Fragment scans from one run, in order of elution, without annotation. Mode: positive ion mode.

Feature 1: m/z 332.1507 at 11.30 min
{"ions": [
  {"productMz": 105.031, "int": 68},
  {"productMz": 149.058, "int": 1000},
  {"productMz": 150.063, "int": 103},
  {"productMz": 250.883, "int": 47},
  {"productMz": 268.890, "int": 150}
]}

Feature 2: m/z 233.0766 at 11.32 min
{"ions": [
  {"productMz": 105.031, "int": 379},
  {"productMz": 109.082, "int": 134},
  {"productMz": 112.993, "int": 59},
  {"productMz": 113.961, "int": 69},
  {"productMz": 133.088, "int": 75},
  {"productMz": 156.943, "int": 59},
  {"productMz": 170.920, "int": 232},
  {"productMz": 178.005, "int": 78},
  {"productMz": 188.925, "int": 297},
  {"productMz": 193.926, "int": 105},
  {"productMz": 197.008, "int": 62},
  {"productMz": 199.930, "int": 78},
  {"productMz": 208.937, "int": 147},
  {"productMz": 209.066, "int": 82},
  {"productMz": 209.945, "int": 101},
  {"productMz": 210.942, "int": 88},
  {"productMz": 211.935, "int": 353},
  {"productMz": 215.020, "int": 441},
  {"productMz": 218.054, "int": 78},
  {"productMz": 218.951, "int": 62},
  {"productMz": 228.947, "int": 108},
  {"productMz": 233.077, "int": 1000}
]}

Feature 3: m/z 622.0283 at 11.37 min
{"ions": [
  {"productMz": 102.051, "int": 65},
  {"productMz": 168.980, "int": 61},
  {"productMz": 169.048, "int": 96},
  {"productMz": 227.930, "int": 68},
  {"productMz": 248.913, "int": 76},
  {"productMz": 287.940, "int": 109},
  {"productMz": 290.917, "int": 59},
  {"productMz": 337.111, "int": 65},
  {"productMz": 384.774, "int": 111},
  {"productMz": 391.978, "int": 72},
  {"productMz": 403.776, "int": 61},
  {"productMz": 413.981, "int": 68},
  {"productMz": 468.712, "int": 57},
  {"productMz": 512.190, "int": 70},
  {"productMz": 523.683, "int": 138},
  {"productMz": 524.721, "int": 63},
  {"productMz": 540.000, "int": 100},
  {"productMz": 554.440, "int": 87},
  {"productMz": 554.760, "int": 81},
  {"productMz": 561.369, "int": 59},
  {"productMz": 597.897, "int": 83},
  {"productMz": 622.028, "int": 1000}
]}

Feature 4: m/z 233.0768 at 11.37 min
{"ions": [
  {"productMz": 77.032, "int": 45},
  {"productMz": 97.063, "int": 35},
  {"productMz": 105.034, "int": 239},
  {"productMz": 140.954, "int": 56},
  {"productMz": 170.914, "int": 35},
  {"productMz": 176.996, "int": 39},
  {"productMz": 191.965, "int": 41},
  {"productMz": 193.926, "int": 110},
  {"productMz": 196.019, "int": 45},
  {"productMz": 201.929, "int": 88},
  {"productMz": 204.894, "int": 39},
  {"productMz": 209.062, "int": 85},
  {"productMz": 209.768, "int": 32},
  {"productMz": 210.940, "int": 32},
  {"productMz": 211.944, "int": 60},
  {"productMz": 212.953, "int": 35},
  {"productMz": 215.024, "int": 60},
  {"productMz": 215.940, "int": 36},
  {"productMz": 219.058, "int": 47},
  {"productMz": 222.878, "int": 33},
  {"productMz": 229.915, "int": 35},
  {"productMz": 233.078, "int": 1000}
]}

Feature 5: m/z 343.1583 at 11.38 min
{"ions": [
  {"productMz": 105.033, "int": 372},
  {"productMz": 163.074, "int": 1000},
  {"productMz": 164.081, "int": 131}
]}

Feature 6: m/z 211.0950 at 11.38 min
{"ions": [
  {"productMz": 99.043, "int": 43},
  {"productMz": 105.032, "int": 451},
  {"productMz": 149.058, "int": 1000},
  {"productMz": 150.064, "int": 66},
  {"productMz": 170.910, "int": 41},
  {"productMz": 188.923, "int": 47},
  {"productMz": 191.985, "int": 61},
  {"productMz": 211.095, "int": 129}
]}

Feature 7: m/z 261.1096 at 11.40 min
{"ions": [
  {"productMz": 107.085, "int": 95},
  {"productMz": 154.941, "int": 80},
  {"productMz": 172.955, "int": 104},
  {"productMz": 204.921, "int": 62},
  {"productMz": 219.929, "int": 74},
  {"productMz": 220.865, "int": 89},
  {"productMz": 225.145, "int": 145},
  {"productMz": 232.898, "int": 53},
  {"productMz": 238.871, "int": 53},
  {"productMz": 238.926, "int": 89},
  {"productMz": 250.962, "int": 95},
  {"productMz": 252.922, "int": 56},
  {"productMz": 261.111, "int": 1000}
]}

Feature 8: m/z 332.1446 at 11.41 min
{"ions": [
  {"productMz": 105.032, "int": 109},
  {"productMz": 149.058, "int": 1000},
  {"productMz": 150.062, "int": 171}
]}

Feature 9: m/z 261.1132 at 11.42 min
{"ions": [
  {"productMz": 103.002, "int": 439},
  {"productMz": 153.127, "int": 488},
  {"productMz": 161.124, "int": 439},
  {"productMz": 162.140, "int": 463},
  {"productMz": 186.928, "int": 537},
  {"productMz": 187.935, "int": 439},
  {"productMz": 193.009, "int": 561},
  {"productMz": 197.012, "int": 707},
  {"productMz": 198.013, "int": 414},
  {"productMz": 211.063, "int": 732},
  {"productMz": 224.889, "int": 512},
  {"productMz": 225.135, "int": 1000},
  {"productMz": 233.904, "int": 829},
  {"productMz": 238.898, "int": 463},
  {"productMz": 238.940, "int": 927},
  {"productMz": 243.026, "int": 390}
]}

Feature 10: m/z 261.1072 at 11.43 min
{"ions": [
  {"productMz": 94.029, "int": 44},
  {"productMz": 105.033, "int": 73},
  {"productMz": 154.941, "int": 115},
  {"productMz": 175.078, "int": 73},
  {"productMz": 193.928, "int": 50},
  {"productMz": 203.129, "int": 55},
  {"productMz": 213.842, "int": 42},
  {"productMz": 219.113, "int": 55},
  {"productMz": 230.906, "int": 57},
  {"productMz": 236.935, "int": 42},
  {"productMz": 238.910, "int": 81},
  {"productMz": 249.045, "int": 70},
  {"productMz": 256.942, "int": 55},
  {"productMz": 261.110, "int": 1000}
]}

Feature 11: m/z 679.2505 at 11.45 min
{"ions": [
  {"productMz": 105.032, "int": 135},
  {"productMz": 163.086, "int": 69},
  {"productMz": 257.982, "int": 86},
  {"productMz": 276.897, "int": 58},
  {"productMz": 316.123, "int": 63},
  {"productMz": 320.168, "int": 58},
  {"productMz": 337.065, "int": 63},
  {"productMz": 337.105, "int": 513},
  {"productMz": 338.109, "int": 297},
  {"productMz": 365.063, "int": 61},
  {"productMz": 365.137, "int": 1000},
  {"productMz": 366.138, "int": 182},
  {"productMz": 405.762, "int": 61},
  {"productMz": 491.523, "int": 104},
  {"productMz": 512.873, "int": 69},
  {"productMz": 532.879, "int": 63},
  {"productMz": 558.689, "int": 72},
  {"productMz": 614.713, "int": 61},
  {"productMz": 627.391, "int": 69},
  {"productMz": 628.657, "int": 84},
  {"productMz": 648.598, "int": 69},
  {"productMz": 649.655, "int": 63}
]}

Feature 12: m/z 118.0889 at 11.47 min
{"ions": [
  {"productMz": 92.945, "int": 460},
  {"productMz": 94.929, "int": 892},
  {"productMz": 100.039, "int": 1000},
  {"productMz": 100.110, "int": 649}
]}

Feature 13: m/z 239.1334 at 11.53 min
{"ions": [
  {"productMz": 77.037, "int": 156},
  {"productMz": 95.047, "int": 70},
  {"productMz": 105.031, "int": 334},
  {"productMz": 150.982, "int": 78},
  {"productMz": 151.990, "int": 72},
  {"productMz": 163.044, "int": 136},
  {"productMz": 163.075, "int": 1000},
  {"productMz": 170.915, "int": 89},
  {"productMz": 171.925, "int": 109},
  {"productMz": 175.118, "int": 97},
  {"productMz": 178.952, "int": 123},
  {"productMz": 183.075, "int": 72},
  {"productMz": 188.922, "int": 125},
  {"productMz": 189.924, "int": 64},
  {"productMz": 193.931, "int": 75},
  {"productMz": 197.921, "int": 70},
  {"productMz": 206.997, "int": 64},
  {"productMz": 211.935, "int": 178},
  {"productMz": 217.078, "int": 86},
  {"productMz": 223.160, "int": 84},
  {"productMz": 229.957, "int": 64},
  {"productMz": 233.921, "int": 198}
]}

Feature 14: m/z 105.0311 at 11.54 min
{"ions": [
  {"productMz": 77.037, "int": 183},
  {"productMz": 90.979, "int": 42},
  {"productMz": 95.046, "int": 102},
  {"productMz": 105.032, "int": 1000}
]}

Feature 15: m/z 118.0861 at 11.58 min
{"ions": [
  {"productMz": 76.931, "int": 69},
  {"productMz": 96.009, "int": 67},
  {"productMz": 105.936, "int": 38},
  {"productMz": 106.019, "int": 67},
  {"productMz": 118.084, "int": 1000}
]}

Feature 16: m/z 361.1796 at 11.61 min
{"ions": [
  {"productMz": 105.033, "int": 191},
  {"productMz": 163.047, "int": 41},
  {"productMz": 163.074, "int": 1000},
  {"productMz": 164.078, "int": 212},
  {"productMz": 337.889, "int": 44}
]}

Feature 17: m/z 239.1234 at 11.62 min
{"ions": [
  {"productMz": 105.033, "int": 508},
  {"productMz": 105.054, "int": 77},
  {"productMz": 115.073, "int": 82},
  {"productMz": 118.090, "int": 63},
  {"productMz": 139.041, "int": 77},
  {"productMz": 140.074, "int": 74},
  {"productMz": 150.985, "int": 61},
  {"productMz": 163.073, "int": 1000},
  {"productMz": 169.001, "int": 58},
  {"productMz": 171.926, "int": 71},
  {"productMz": 177.920, "int": 106},
  {"productMz": 178.952, "int": 98},
  {"productMz": 188.923, "int": 119},
  {"productMz": 193.925, "int": 127},
  {"productMz": 195.053, "int": 63},
  {"productMz": 196.926, "int": 95},
  {"productMz": 205.928, "int": 93},
  {"productMz": 212.981, "int": 61},
  {"productMz": 214.927, "int": 63},
  {"productMz": 216.912, "int": 85},
  {"productMz": 233.906, "int": 132},
  {"productMz": 235.004, "int": 90}
]}

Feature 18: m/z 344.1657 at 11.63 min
{"ions": [
  {"productMz": 105.032, "int": 186},
  {"productMz": 163.074, "int": 1000},
  {"productMz": 164.078, "int": 119}
]}

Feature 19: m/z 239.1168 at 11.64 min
{"ions": [
  {"productMz": 99.044, "int": 57},
  {"productMz": 105.033, "int": 250},
  {"productMz": 131.973, "int": 42},
  {"productMz": 163.045, "int": 48},
  {"productMz": 163.074, "int": 1000},
  {"productMz": 164.076, "int": 103},
  {"productMz": 178.949, "int": 75},
  {"productMz": 179.010, "int": 65},
  {"productMz": 203.916, "int": 59},
  {"productMz": 205.052, "int": 53},
  {"productMz": 206.937, "int": 63},
  {"productMz": 209.035, "int": 63},
  {"productMz": 211.943, "int": 117},
  {"productMz": 214.994, "int": 59},
  {"productMz": 216.919, "int": 59},
  {"productMz": 223.871, "int": 42},
  {"productMz": 233.905, "int": 44}
]}

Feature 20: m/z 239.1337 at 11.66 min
{"ions": [
  {"productMz": 105.032, "int": 319},
  {"productMz": 115.073, "int": 63},
  {"productMz": 117.091, "int": 61},
  {"productMz": 145.063, "int": 61},
  {"productMz": 150.984, "int": 49},
  {"productMz": 157.092, "int": 75},
  {"productMz": 162.901, "int": 47},
  {"productMz": 163.073, "int": 1000},
  {"productMz": 164.076, "int": 105},
  {"productMz": 169.934, "int": 49},
  {"productMz": 171.926, "int": 68},
  {"productMz": 175.922, "int": 52},
  {"productMz": 188.929, "int": 66},
  {"productMz": 190.964, "int": 52},
  {"productMz": 191.014, "int": 77},
  {"productMz": 193.050, "int": 52},
  {"productMz": 193.933, "int": 91},
  {"productMz": 204.058, "int": 96},
  {"productMz": 211.945, "int": 70},
  {"productMz": 216.059, "int": 89},
  {"productMz": 217.970, "int": 68},
  {"productMz": 233.925, "int": 77}
]}

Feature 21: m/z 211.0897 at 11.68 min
{"ions": [
  {"productMz": 105.033, "int": 339},
  {"productMz": 149.059, "int": 1000},
  {"productMz": 150.061, "int": 124}
]}

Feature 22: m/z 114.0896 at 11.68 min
{"ions": [
  {"productMz": 74.933, "int": 76},
  {"productMz": 90.947, "int": 1000},
  {"productMz": 92.947, "int": 79},
  {"productMz": 100.941, "int": 304},
  {"productMz": 108.956, "int": 214},
  {"productMz": 114.091, "int": 442}
]}

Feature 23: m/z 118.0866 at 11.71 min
{"ions": [
  {"productMz": 108.912, "int": 47},
  {"productMz": 118.086, "int": 1000}
]}

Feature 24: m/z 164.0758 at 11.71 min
{"ions": [
  {"productMz": 91.055, "int": 86},
  {"productMz": 105.032, "int": 1000},
  {"productMz": 106.038, "int": 124},
  {"productMz": 124.085, "int": 189},
  {"productMz": 132.972, "int": 55},
  {"productMz": 143.034, "int": 82},
  {"productMz": 144.937, "int": 72},
  {"productMz": 149.068, "int": 120},
  {"productMz": 160.987, "int": 76},
  {"productMz": 164.078, "int": 340}
]}

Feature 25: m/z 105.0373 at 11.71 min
{"ions": [
  {"productMz": 77.036, "int": 1000},
  {"productMz": 86.094, "int": 239},
  {"productMz": 95.049, "int": 307}
]}

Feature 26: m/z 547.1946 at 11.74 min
{"ions": [
  {"productMz": 105.031, "int": 94},
  {"productMz": 149.988, "int": 56},
  {"productMz": 158.948, "int": 59},
  {"productMz": 175.991, "int": 68},
  {"productMz": 183.214, "int": 113},
  {"productMz": 211.027, "int": 77},
  {"productMz": 227.026, "int": 56},
  {"productMz": 233.076, "int": 352},
  {"productMz": 261.116, "int": 59},
  {"productMz": 309.799, "int": 54},
  {"productMz": 315.074, "int": 56},
  {"productMz": 329.017, "int": 54},
  {"productMz": 337.102, "int": 1000},
  {"productMz": 337.158, "int": 66},
  {"productMz": 338.108, "int": 230},
  {"productMz": 367.748, "int": 59},
  {"productMz": 388.822, "int": 63},
  {"productMz": 468.215, "int": 68},
  {"productMz": 471.379, "int": 82},
  {"productMz": 496.995, "int": 61},
  {"productMz": 503.692, "int": 59},
  {"productMz": 509.300, "int": 77}
]}

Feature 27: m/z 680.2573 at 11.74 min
{"ions": [
  {"productMz": 138.049, "int": 58},
  {"productMz": 278.959, "int": 45},
  {"productMz": 334.828, "int": 54},
  {"productMz": 337.068, "int": 136},
  {"productMz": 337.101, "int": 694},
  {"productMz": 338.105, "int": 91},
  {"productMz": 339.110, "int": 103},
  {"productMz": 365.135, "int": 1000},
  {"productMz": 366.144, "int": 209},
  {"productMz": 368.126, "int": 45},
  {"productMz": 455.738, "int": 52},
  {"productMz": 480.969, "int": 54},
  {"productMz": 539.969, "int": 47},
  {"productMz": 546.955, "int": 47},
  {"productMz": 553.889, "int": 43},
  {"productMz": 563.052, "int": 60},
  {"productMz": 574.990, "int": 43},
  {"productMz": 597.940, "int": 58},
  {"productMz": 606.692, "int": 62},
  {"productMz": 616.583, "int": 47},
  {"productMz": 623.343, "int": 54},
  {"productMz": 629.379, "int": 88}
]}

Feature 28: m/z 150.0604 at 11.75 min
{"ions": [
  {"productMz": 105.006, "int": 68},
  {"productMz": 105.032, "int": 638},
  {"productMz": 106.035, "int": 40},
  {"productMz": 128.006, "int": 61},
  {"productMz": 128.019, "int": 68},
  {"productMz": 131.929, "int": 29},
  {"productMz": 139.977, "int": 42},
  {"productMz": 140.956, "int": 80},
  {"productMz": 144.976, "int": 45},
  {"productMz": 150.061, "int": 1000}
]}

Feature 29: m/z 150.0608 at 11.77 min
{"ions": [
  {"productMz": 74.958, "int": 87},
  {"productMz": 89.058, "int": 69},
  {"productMz": 105.032, "int": 1000},
  {"productMz": 131.974, "int": 63},
  {"productMz": 133.017, "int": 72},
  {"productMz": 150.062, "int": 919}
]}

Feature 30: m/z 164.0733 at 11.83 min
{"ions": [
  {"productMz": 81.030, "int": 51},
  {"productMz": 105.031, "int": 1000},
  {"productMz": 106.033, "int": 278},
  {"productMz": 118.999, "int": 67},
  {"productMz": 119.948, "int": 61},
  {"productMz": 137.005, "int": 118},
  {"productMz": 141.974, "int": 93},
  {"productMz": 160.988, "int": 67}
]}

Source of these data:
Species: Homo sapiens
MS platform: maXis
This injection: material: feces
Dataset: Danone fermentation study
Accession: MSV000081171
